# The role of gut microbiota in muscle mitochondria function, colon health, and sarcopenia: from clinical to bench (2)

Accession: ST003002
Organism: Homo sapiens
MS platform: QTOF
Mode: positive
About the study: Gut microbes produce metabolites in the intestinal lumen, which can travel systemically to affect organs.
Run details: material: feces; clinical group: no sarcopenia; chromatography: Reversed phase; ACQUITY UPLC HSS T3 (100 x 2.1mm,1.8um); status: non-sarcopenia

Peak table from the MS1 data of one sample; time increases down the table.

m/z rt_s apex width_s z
271.0 60 5.9e2 9 -
293.0 60 4.3e2 7 -
371.0 60 4.2e2 4 -
178.0 61 5.9e2 7 -
55.1 61 1.0e3 4 -
168.1 61 7.0e2 3 -
85.1 61 5.3e2 4 -
149.1 62 1.6e3 3 -
69.1 62 5.3e2 5 -
155.1 62 1.5e3 3 -
197.1 62 9.6e2 5 -
137.1 62 5.5e2 2 -
276.2 63 8.4e2 4 -
122.0 63 7.3e2 24 -
167.1 63 7.1e2 7 -
62.0 63 4.1e2 10 -
209.1 63 3.1e2 2 -
100.1 63 1.1e3 4 -
189.2 63 4.2e2 6 -
99.1 63 1.7e3 3 -
113.1 64 8.5e2 5 -
246.1 64 3.4e2 4 -
112.1 65 1.4e3 3 -
185.1 65 7.7e2 3 -
155.1 65 6.1e2 6 -
110.1 65 4.2e2 5 -
205.1 65 2.9e2 2 -
172.1 66 1.3e3 7 -
112.1 66 1.5e3 4 -
189.1 66 1.5e3 4 -
116.1 66 9.1e2 3 -
212.1 67 1.8e3 2 1
188.1 67 1.3e3 3 -
185.1 67 6.8e2 3 -
197.1 67 6.4e2 3 -
231.1 67 5.2e2 10 -
245.1 67 5.1e2 4 -
254.1 67 1.7e3 3 1
219.1 67 1.5e3 3 -
233.1 67 1.5e3 2 -
